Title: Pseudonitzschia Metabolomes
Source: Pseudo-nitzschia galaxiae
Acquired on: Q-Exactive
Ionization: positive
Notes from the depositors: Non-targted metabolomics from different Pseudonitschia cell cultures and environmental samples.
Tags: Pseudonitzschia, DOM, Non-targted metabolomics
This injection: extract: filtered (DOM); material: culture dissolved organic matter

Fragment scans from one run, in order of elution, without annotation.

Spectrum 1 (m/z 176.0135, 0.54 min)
{78.9972, 4%}, {97.0077, 26%}, {106.9921, 39%}, {120.0238, 1%}, {125.0026, 100%}, {130.0081, 2%}, {148.0186, 4%}, {158.0031, 23%}, {166.0293, 2%}, {176.0136, 16%}

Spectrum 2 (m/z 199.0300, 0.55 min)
{78.9972, 4%}, {84.9598, 2%}, {97.0077, 19%}, {100.0758, 1%}, {106.9921, 38%}, {125.0027, 100%}, {130.0080, 1%}, {148.0185, 2%}, {158.0031, 42%}, {174.9854, 1%}, {175.9846, 2%}, {176.0136, 43%}, {186.9781, 1%}, {188.9731, 6%}, {196.9611, 2%}

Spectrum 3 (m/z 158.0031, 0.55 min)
{78.9971, 9%}, {97.0076, 45%}, {106.9919, 44%}, {125.0024, 100%}, {130.0077, 1%}, {148.0184, 2%}, {158.0028, 2%}

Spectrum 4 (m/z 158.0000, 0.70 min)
{78.9972, 7%}, {84.9598, 3%}, {97.0077, 44%}, {106.9920, 38%}, {120.0237, 1%}, {125.0026, 100%}, {130.0079, 1%}, {148.0185, 2%}, {158.0029, 2%}

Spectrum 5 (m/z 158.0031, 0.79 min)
{78.9973, 7%}, {84.9598, 1%}, {97.0077, 45%}, {106.9920, 38%}, {125.0026, 100%}, {130.0079, 1%}, {148.0186, 2%}, {158.0031, 2%}

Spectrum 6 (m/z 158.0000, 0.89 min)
{78.9972, 7%}, {97.0077, 44%}, {106.9920, 38%}, {125.0026, 100%}, {130.0080, 1%}, {148.0186, 2%}, {158.0031, 2%}

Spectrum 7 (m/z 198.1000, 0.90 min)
{111.0553, 4%}, {112.0588, 5%}, {126.0662, 1%}, {127.0700, 2%}, {138.0663, 44%}, {139.0702, 100%}, {174.9851, 3%}

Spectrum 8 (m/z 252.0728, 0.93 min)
{104.1067, 2%}, {124.0752, 3%}, {127.0385, 4%}, {136.0619, 43%}, {148.0609, 3%}, {162.0777, 58%}, {165.0849, 2%}, {166.0717, 2%}, {177.1137, 5%}, {178.0852, 3%}, {180.1012, 1%}, {188.0567, 19%}, {192.0516, 34%}, {192.0976, 2%}, {206.0669, 20%}, {206.1170, 2%}, {208.0950, 1%}, {216.0510, 1%}, {234.0381, 3%}, {234.0604, 18%}, {234.1112, 6%}, {252.0713, 100%}

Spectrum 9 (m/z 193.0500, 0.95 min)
{81.0337, 2%}, {83.0493, 1%}, {84.0572, 63%}, {87.0264, 6%}, {97.0285, 17%}, {99.0442, 2%}, {114.0135, 1%}, {115.0214, 1%}, {129.0370, 3%}, {143.0164, 6%}, {147.0476, 100%}, {157.0321, 3%}, {161.0269, 14%}, {193.0530, 12%}

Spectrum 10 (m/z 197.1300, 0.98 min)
{111.0554, 4%}, {126.0663, 13%}, {138.0663, 100%}, {179.1063, 2%}, {197.1287, 55%}

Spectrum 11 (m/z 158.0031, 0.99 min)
{78.9972, 7%}, {97.0077, 44%}, {106.9920, 38%}, {125.0026, 100%}, {130.0079, 1%}, {148.0186, 2%}, {158.0030, 2%}

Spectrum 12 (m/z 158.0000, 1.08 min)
{78.9973, 7%}, {97.0077, 45%}, {106.9920, 38%}, {120.0238, 1%}, {125.0026, 100%}, {130.0078, 1%}, {148.0186, 2%}, {158.0030, 2%}

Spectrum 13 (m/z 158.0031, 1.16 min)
{78.9973, 7%}, {97.0078, 44%}, {106.9921, 36%}, {125.0027, 100%}, {130.0081, 1%}, {148.0186, 2%}, {158.0032, 2%}

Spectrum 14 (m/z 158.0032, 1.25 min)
{78.9973, 6%}, {97.0078, 43%}, {106.9921, 36%}, {125.0027, 100%}, {130.0081, 1%}, {148.0186, 2%}, {158.0033, 2%}

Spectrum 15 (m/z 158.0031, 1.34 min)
{78.9973, 7%}, {97.0078, 44%}, {106.9921, 37%}, {125.0027, 100%}, {130.0080, 1%}, {148.0186, 2%}, {158.0032, 2%}

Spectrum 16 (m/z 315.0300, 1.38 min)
{103.1096, 2%}, {113.0346, 2%}, {115.0871, 3%}, {122.0718, 2%}, {130.9271, 2%}, {140.0714, 2%}, {157.0110, 3%}, {205.0883, 3%}, {227.0169, 73%}, {252.0865, 2%}, {255.0129, 3%}, {269.1164, 3%}, {273.0223, 21%}, {298.0908, 3%}, {315.0322, 100%}

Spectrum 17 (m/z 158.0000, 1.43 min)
{78.9973, 7%}, {97.0078, 44%}, {106.9921, 37%}, {125.0027, 100%}, {130.0081, 1%}, {148.0188, 2%}, {158.0029, 2%}

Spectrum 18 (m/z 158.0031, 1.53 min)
{78.9973, 6%}, {97.0078, 43%}, {106.9921, 38%}, {112.0759, 1%}, {125.0027, 100%}, {130.0081, 1%}, {140.0708, 1%}, {148.0186, 2%}, {158.0033, 2%}

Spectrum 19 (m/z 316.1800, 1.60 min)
{81.0333, 1%}, {82.0656, 1%}, {93.0697, 1%}, {95.0494, 1%}, {98.0604, 3%}, {117.0699, 1%}, {120.0808, 3%}, {138.0550, 1%}, {172.0973, 4%}, {188.1072, 1%}, {190.1077, 7%}, {206.1180, 1%}, {208.1342, 1%}, {220.1339, 2%}, {224.1278, 1%}, {227.0168, 3%}, {228.0201, 7%}, {262.1436, 2%}, {270.0970, 1%}, {280.1542, 20%}, {298.1648, 73%}, {316.1762, 100%}

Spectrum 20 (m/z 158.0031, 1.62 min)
{78.9973, 6%}, {97.0078, 43%}, {98.0602, 1%}, {106.9921, 37%}, {112.0758, 2%}, {125.0027, 100%}, {130.0081, 1%}, {140.0707, 2%}, {148.0187, 2%}, {158.0032, 2%}

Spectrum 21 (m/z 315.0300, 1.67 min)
{83.0493, 3%}, {111.0436, 3%}, {122.0717, 7%}, {140.0699, 3%}, {149.0600, 4%}, {180.0665, 3%}, {181.0502, 3%}, {199.0219, 4%}, {218.0850, 3%}, {227.0168, 77%}, {233.0810, 6%}, {235.0720, 5%}, {273.0218, 15%}, {279.0597, 4%}, {297.0678, 4%}, {297.1016, 3%}, {297.1476, 5%}, {315.0320, 100%}

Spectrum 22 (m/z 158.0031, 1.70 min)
{78.9973, 7%}, {97.0078, 45%}, {98.0601, 1%}, {106.9921, 36%}, {112.0759, 2%}, {125.0027, 100%}, {130.0080, 1%}, {140.0708, 2%}, {148.0187, 2%}, {158.0030, 2%}

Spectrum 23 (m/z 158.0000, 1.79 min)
{78.9973, 7%}, {97.0078, 45%}, {98.0603, 2%}, {106.9921, 36%}, {112.0759, 2%}, {125.0027, 100%}, {130.0081, 1%}, {140.0707, 2%}, {148.0187, 2%}, {158.0031, 2%}

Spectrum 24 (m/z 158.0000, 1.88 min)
{78.9973, 6%}, {97.0077, 42%}, {98.0601, 2%}, {106.9921, 36%}, {112.0758, 3%}, {125.0027, 100%}, {125.0962, 2%}, {130.0081, 1%}, {140.0707, 2%}, {148.0186, 2%}, {158.0031, 2%}

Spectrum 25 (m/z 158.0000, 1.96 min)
{78.9973, 6%}, {97.0078, 45%}, {98.0601, 1%}, {100.0759, 2%}, {106.9921, 37%}, {112.0759, 2%}, {125.0027, 100%}, {125.0962, 4%}, {130.0079, 1%}, {148.0187, 2%}, {158.0032, 2%}

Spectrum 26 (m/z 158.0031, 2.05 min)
{78.9973, 6%}, {97.0078, 44%}, {98.0602, 1%}, {100.0759, 1%}, {106.9921, 38%}, {112.0759, 3%}, {120.0237, 1%}, {125.0027, 100%}, {125.0964, 2%}, {130.0081, 1%}, {140.0708, 1%}, {148.0187, 2%}, {158.0033, 2%}

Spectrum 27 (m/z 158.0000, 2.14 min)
{78.9973, 6%}, {97.0078, 45%}, {98.0601, 1%}, {106.9921, 37%}, {112.0759, 2%}, {125.0027, 100%}, {130.0077, 1%}, {148.0187, 2%}, {158.0030, 2%}

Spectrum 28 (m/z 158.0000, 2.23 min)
{78.9973, 7%}, {97.0077, 44%}, {98.0602, 2%}, {106.9921, 37%}, {112.0757, 2%}, {125.0026, 100%}, {130.0079, 1%}, {148.0187, 2%}, {158.0031, 2%}

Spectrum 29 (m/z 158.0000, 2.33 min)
{78.9973, 7%}, {97.0077, 43%}, {98.0602, 2%}, {106.9920, 35%}, {112.0757, 2%}, {120.0238, 1%}, {125.0026, 100%}, {130.0081, 1%}, {148.0187, 2%}, {158.0030, 2%}

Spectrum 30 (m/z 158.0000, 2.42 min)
{78.9972, 6%}, {97.0077, 45%}, {98.0602, 1%}, {106.9921, 36%}, {125.0026, 100%}, {130.0080, 1%}, {140.0166, 2%}, {148.0186, 2%}, {158.0031, 2%}

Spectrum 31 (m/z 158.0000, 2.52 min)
{78.9973, 6%}, {97.0077, 45%}, {98.0601, 2%}, {106.9921, 37%}, {112.0755, 1%}, {115.0467, 2%}, {120.0239, 1%}, {124.0520, 1%}, {125.0026, 100%}, {130.0080, 1%}, {140.0165, 6%}, {140.1071, 2%}, {148.0184, 2%}, {158.0029, 2%}

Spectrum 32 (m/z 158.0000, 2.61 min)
{78.9973, 7%}, {97.0077, 45%}, {98.0602, 1%}, {100.0757, 8%}, {106.9920, 37%}, {115.0467, 2%}, {124.0521, 1%}, {125.0026, 100%}, {126.0914, 2%}, {130.0081, 1%}, {148.0186, 2%}, {158.0030, 2%}

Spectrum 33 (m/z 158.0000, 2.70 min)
{78.9973, 6%}, {97.0077, 43%}, {100.0757, 2%}, {106.9921, 35%}, {125.0027, 100%}, {126.0551, 1%}, {130.0083, 1%}, {148.0188, 2%}, {158.0031, 1%}

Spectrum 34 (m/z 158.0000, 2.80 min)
{78.9973, 7%}, {95.0857, 2%}, {97.0078, 44%}, {106.9921, 35%}, {125.0027, 100%}, {126.0914, 2%}, {130.0080, 1%}, {140.1069, 1%}, {148.0186, 2%}, {158.0030, 2%}

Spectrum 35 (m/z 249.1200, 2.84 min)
{187.0872, 1%}, {188.0943, 3%}, {203.1189, 6%}, {216.0897, 9%}, {231.1133, 100%}

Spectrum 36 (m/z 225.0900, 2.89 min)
{119.0858, 1%}, {133.0761, 9%}, {137.0712, 3%}, {147.0551, 2%}, {149.0714, 1%}, {151.0755, 1%}, {161.0717, 2%}, {161.0967, 1%}, {165.0665, 4%}, {165.0912, 1%}, {167.0820, 1%}, {179.0825, 10%}, {179.1070, 1%}, {207.0769, 100%}, {225.0887, 17%}

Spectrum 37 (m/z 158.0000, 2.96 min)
{78.9973, 6%}, {81.0702, 3%}, {85.0650, 2%}, {95.0857, 1%}, {97.0078, 43%}, {98.0965, 1%}, {102.0915, 3%}, {106.9921, 37%}, {120.0237, 1%}, {123.1170, 10%}, {125.0027, 100%}, {130.0080, 1%}, {148.0188, 2%}, {158.0035, 1%}

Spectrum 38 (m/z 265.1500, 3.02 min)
{81.0449, 5%}, {105.0702, 1%}, {122.0715, 32%}, {123.0793, 36%}, {149.0964, 3%}, {165.1136, 3%}, {170.0901, 4%}, {173.0961, 1%}, {174.1031, 3%}, {177.1029, 3%}, {178.1107, 1%}, {179.0642, 3%}, {191.1305, 2%}, {193.1089, 3%}, {201.0914, 1%}, {219.1499, 29%}, {220.0908, 16%}, {229.1340, 1%}, {233.1289, 1%}, {237.1164, 14%}, {247.1046, 3%}, {247.1445, 100%}

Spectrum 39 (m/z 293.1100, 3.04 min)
{91.0546, 2%}, {93.0703, 2%}, {120.0810, 2%}, {123.0806, 2%}, {145.1013, 2%}, {147.0914, 2%}, {159.0806, 4%}, {162.0910, 2%}, {173.0954, 2%}, {187.0759, 2%}, {187.1120, 2%}, {216.1227, 2%}, {219.0704, 75%}, {229.1351, 2%}, {233.0880, 5%}, {243.1148, 2%}, {247.0997, 2%}, {247.1436, 4%}, {261.1241, 4%}, {275.1018, 7%}, {275.1386, 19%}, {293.1072, 100%}

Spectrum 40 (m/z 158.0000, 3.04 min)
{78.9973, 6%}, {95.0855, 1%}, {97.0078, 46%}, {106.9921, 36%}, {120.0238, 1%}, {125.0027, 100%}, {130.0079, 1%}, {148.0187, 3%}, {158.0034, 2%}

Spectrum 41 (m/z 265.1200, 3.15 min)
{122.0713, 7%}, {123.0793, 9%}, {124.0760, 1%}, {145.1018, 1%}, {159.0816, 2%}, {163.0732, 27%}, {173.0966, 2%}, {174.1036, 1%}, {191.1293, 1%}, {201.0433, 1%}, {203.1045, 10%}, {205.0872, 1%}, {219.1015, 1%}, {220.0912, 4%}, {221.1138, 3%}, {224.0497, 3%}, {229.1349, 3%}, {233.1284, 1%}, {237.1169, 3%}, {247.1117, 12%}, {247.1464, 5%}, {265.1225, 100%}

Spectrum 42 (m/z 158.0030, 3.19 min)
{78.9973, 7%}, {97.0077, 44%}, {106.9921, 37%}, {120.0237, 1%}, {125.0027, 100%}, {130.0081, 2%}, {140.0530, 17%}, {148.0186, 3%}, {158.0031, 2%}

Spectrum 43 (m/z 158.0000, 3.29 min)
{78.9973, 7%}, {97.0078, 45%}, {106.9921, 36%}, {120.0237, 1%}, {125.0027, 100%}, {130.0079, 2%}, {140.1071, 1%}, {148.0187, 2%}, {158.0032, 1%}

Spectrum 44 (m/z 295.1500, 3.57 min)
{124.0755, 1%}, {189.0916, 1%}, {206.1172, 1%}, {207.0991, 5%}, {237.1100, 98%}, {249.1110, 2%}, {251.0961, 2%}, {277.0756, 3%}, {277.1112, 2%}, {295.1515, 100%}

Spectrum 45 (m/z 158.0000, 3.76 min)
{78.9973, 7%}, {97.0077, 46%}, {106.9920, 36%}, {120.0237, 1%}, {125.0026, 100%}, {130.0082, 2%}, {148.0185, 3%}, {158.0032, 2%}

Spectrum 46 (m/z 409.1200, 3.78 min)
{229.0614, 3%}, {243.0778, 7%}, {257.0917, 3%}, {261.0867, 3%}, {271.0707, 11%}, {273.0863, 4%}, {285.0868, 27%}, {289.0818, 24%}, {297.0875, 8%}, {303.0969, 16%}, {307.0924, 9%}, {313.0814, 35%}, {315.0975, 22%}, {331.0924, 100%}, {333.1085, 14%}, {341.0769, 6%}, {349.1035, 60%}, {359.0881, 18%}, {367.1148, 5%}, {377.0975, 15%}, {391.1100, 19%}, {409.1153, 20%}

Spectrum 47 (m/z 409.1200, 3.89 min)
{243.0762, 5%}, {261.0875, 4%}, {271.0717, 10%}, {273.0861, 4%}, {285.0865, 27%}, {289.0818, 24%}, {297.0870, 8%}, {303.0965, 12%}, {307.0931, 12%}, {313.0812, 35%}, {315.0973, 29%}, {331.0922, 100%}, {333.1079, 17%}, {341.0753, 8%}, {345.1364, 5%}, {349.1030, 65%}, {359.0869, 14%}, {367.1143, 10%}, {373.1313, 4%}, {377.0970, 19%}, {391.1088, 20%}, {391.1907, 8%}

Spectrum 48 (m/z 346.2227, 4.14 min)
{81.0703, 3%}, {93.0702, 3%}, {95.0859, 3%}, {102.0551, 43%}, {105.0703, 2%}, {107.0858, 2%}, {119.0860, 2%}, {120.0656, 16%}, {121.1016, 2%}, {123.0806, 1%}, {133.1017, 2%}, {135.1171, 1%}, {139.0750, 2%}, {145.1018, 3%}, {147.1174, 3%}, {159.1175, 2%}, {187.1447, 4%}, {245.1550, 2%}, {283.1183, 2%}, {311.1145, 2%}, {328.2129, 13%}, {346.2251, 100%}

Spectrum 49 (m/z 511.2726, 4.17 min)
{133.1015, 1%}, {156.8306, 2%}, {161.0718, 2%}, {165.0560, 2%}, {224.1372, 2%}, {239.1031, 44%}, {239.1269, 2%}, {281.0848, 2%}, {295.1167, 1%}, {307.0617, 2%}, {307.1381, 2%}, {353.1753, 1%}, {395.2196, 2%}, {447.1352, 2%}, {453.2268, 7%}, {479.2470, 79%}, {493.2297, 2%}, {511.2772, 100%}

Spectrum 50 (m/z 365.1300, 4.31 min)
{166.0500, 4%}, {203.0806, 3%}, {217.0972, 4%}, {227.0809, 3%}, {241.0952, 4%}, {245.0926, 36%}, {259.1057, 8%}, {263.1029, 25%}, {269.0905, 4%}, {273.0858, 6%}, {287.1025, 23%}, {291.0976, 12%}, {301.1062, 4%}, {301.1425, 3%}, {305.1128, 100%}, {315.0975, 7%}, {319.1172, 3%}, {323.1236, 37%}, {333.1083, 30%}, {347.1123, 5%}, {347.1517, 4%}, {365.1312, 74%}

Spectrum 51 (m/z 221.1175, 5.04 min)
{91.0544, 20%}, {95.0492, 21%}, {105.0698, 33%}, {109.0649, 19%}, {111.0442, 31%}, {113.0597, 22%}, {119.0855, 50%}, {121.1016, 25%}, {133.1012, 47%}, {147.0806, 33%}, {147.1170, 32%}, {151.1121, 27%}, {157.1013, 30%}, {161.0602, 17%}, {161.0963, 86%}, {174.9850, 19%}, {175.0760, 29%}, {175.1120, 100%}, {179.1069, 97%}, {203.0683, 29%}, {203.1058, 42%}, {221.1151, 91%}

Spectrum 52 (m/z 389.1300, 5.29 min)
{107.0860, 5%}, {111.0442, 5%}, {121.1018, 5%}, {123.0805, 6%}, {173.0966, 6%}, {227.0814, 12%}, {241.0967, 11%}, {245.1290, 5%}, {255.1128, 19%}, {255.1383, 6%}, {269.0921, 12%}, {273.1232, 12%}, {283.1078, 45%}, {295.1077, 5%}, {297.1150, 5%}, {301.1171, 6%}, {311.1019, 42%}, {313.1199, 13%}, {329.1136, 100%}, {329.1516, 6%}, {357.1080, 70%}, {371.1535, 17%}

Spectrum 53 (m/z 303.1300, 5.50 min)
{95.0856, 1%}, {105.0700, 1%}, {107.0855, 2%}, {113.0602, 1%}, {119.0852, 3%}, {136.0756, 1%}, {179.0714, 1%}, {198.0920, 10%}, {209.1164, 2%}, {211.1126, 2%}, {212.1074, 3%}, {215.1192, 8%}, {226.0861, 4%}, {230.1856, 3%}, {240.1021, 4%}, {243.1132, 100%}, {257.1278, 12%}, {257.1539, 2%}, {267.1491, 2%}, {271.1419, 1%}, {285.1234, 85%}, {285.1552, 5%}

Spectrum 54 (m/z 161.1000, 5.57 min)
{91.0543, 3%}, {105.0700, 3%}, {118.0418, 2%}, {119.0857, 7%}, {127.0409, 3%}, {128.0620, 1%}, {133.0649, 95%}, {133.1012, 2%}, {136.0464, 12%}, {137.9871, 1%}, {138.0345, 4%}, {143.0855, 3%}, {145.0517, 2%}, {145.0649, 1%}, {161.0964, 100%}

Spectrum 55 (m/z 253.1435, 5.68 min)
{81.0701, 27%}, {95.0857, 21%}, {105.0699, 21%}, {107.0857, 55%}, {109.0650, 66%}, {119.0856, 31%}, {121.1013, 37%}, {123.0805, 27%}, {123.1171, 20%}, {133.1012, 25%}, {137.0599, 26%}, {147.1170, 100%}, {149.0962, 22%}, {151.0757, 52%}, {175.1122, 42%}, {179.1070, 41%}, {189.1278, 28%}, {193.1225, 54%}, {207.1381, 27%}, {217.1227, 23%}, {235.1332, 46%}, {253.1409, 64%}

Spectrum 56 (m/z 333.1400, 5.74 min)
{97.0646, 3%}, {122.0598, 4%}, {138.0549, 3%}, {214.0857, 4%}, {216.1010, 4%}, {227.1194, 12%}, {228.0852, 10%}, {228.1046, 3%}, {229.0980, 5%}, {240.0891, 13%}, {241.0983, 10%}, {245.0927, 5%}, {255.1132, 41%}, {256.0963, 9%}, {259.1080, 17%}, {268.0826, 5%}, {273.1234, 95%}, {283.1077, 34%}, {288.1234, 7%}, {301.1182, 100%}, {315.1309, 11%}, {333.1373, 40%}

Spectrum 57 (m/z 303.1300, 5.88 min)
{97.0651, 1%}, {113.0597, 4%}, {130.0656, 2%}, {157.0763, 3%}, {157.1016, 2%}, {163.1115, 5%}, {189.1028, 6%}, {199.0521, 4%}, {212.1066, 4%}, {214.1227, 2%}, {215.0817, 4%}, {228.0892, 1%}, {229.0980, 4%}, {229.1339, 6%}, {240.1021, 1%}, {243.1135, 21%}, {243.1372, 2%}, {247.0966, 3%}, {257.1006, 11%}, {257.1287, 48%}, {257.1500, 2%}, {285.1231, 100%}

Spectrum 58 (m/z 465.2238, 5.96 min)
{75.0445, 2%}, {109.0647, 2%}, {152.0710, 1%}, {192.0660, 13%}, {194.0815, 12%}, {208.0971, 2%}, {210.1125, 9%}, {283.1073, 3%}, {284.1118, 4%}, {309.1232, 3%}, {315.1705, 7%}, {327.1333, 23%}, {341.1495, 6%}, {342.1578, 5%}, {357.1812, 16%}, {359.1598, 5%}, {386.1455, 6%}, {387.1510, 1%}, {401.1321, 1%}, {401.1706, 42%}, {433.1974, 100%}, {433.2959, 2%}

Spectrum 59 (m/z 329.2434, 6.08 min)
{85.0649, 4%}, {88.1122, 9%}, {93.0701, 2%}, {97.0649, 4%}, {107.0855, 2%}, {111.0808, 2%}, {114.0915, 97%}, {115.0758, 3%}, {123.0807, 8%}, {133.1012, 2%}, {135.0803, 2%}, {153.0912, 4%}, {170.1542, 46%}, {195.1019, 3%}, {197.1649, 4%}, {198.1491, 100%}, {213.1471, 5%}, {214.1443, 5%}, {217.1235, 3%}, {242.1393, 11%}, {293.1366, 3%}, {311.2329, 4%}

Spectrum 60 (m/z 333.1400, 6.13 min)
{122.0598, 4%}, {188.1074, 4%}, {214.0869, 5%}, {216.1026, 4%}, {227.1186, 10%}, {228.0894, 9%}, {229.0976, 6%}, {231.1138, 3%}, {240.0892, 15%}, {241.0974, 11%}, {245.0924, 4%}, {255.1130, 39%}, {256.0969, 8%}, {259.1078, 13%}, {268.0847, 4%}, {273.1234, 86%}, {283.1075, 33%}, {287.1378, 4%}, {288.1228, 7%}, {301.1180, 100%}, {315.1320, 11%}, {333.1410, 31%}

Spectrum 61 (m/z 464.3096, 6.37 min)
{88.9581, 1%}, {97.0646, 2%}, {123.0808, 1%}, {156.0340, 1%}, {188.0799, 17%}, {197.1150, 6%}, {232.0693, 32%}, {255.1570, 27%}, {273.1669, 5%}, {336.2619, 11%}, {421.2344, 2%}, {447.2097, 7%}, {464.3095, 100%}

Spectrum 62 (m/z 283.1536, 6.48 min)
{93.0700, 14%}, {97.0649, 23%}, {107.0858, 15%}, {109.0650, 16%}, {119.0859, 18%}, {123.0804, 20%}, {135.1173, 15%}, {137.0963, 15%}, {139.0756, 18%}, {155.0706, 19%}, {159.1171, 23%}, {161.0965, 14%}, {177.1275, 25%}, {185.0812, 95%}, {203.1435, 35%}, {205.1225, 30%}, {219.1381, 21%}, {223.1324, 19%}, {229.1227, 15%}, {247.1329, 29%}, {265.1419, 28%}, {283.1511, 100%}

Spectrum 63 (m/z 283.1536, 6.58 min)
{97.0649, 27%}, {107.0856, 53%}, {111.0806, 30%}, {113.0597, 48%}, {123.0807, 32%}, {125.0962, 71%}, {135.1168, 24%}, {137.0961, 22%}, {139.0753, 27%}, {153.0914, 22%}, {163.1124, 29%}, {165.0910, 24%}, {181.0861, 84%}, {181.1226, 42%}, {205.1231, 34%}, {207.1017, 36%}, {219.1385, 27%}, {223.1331, 100%}, {225.1124, 61%}, {247.1331, 37%}, {265.1430, 87%}, {283.1511, 96%}
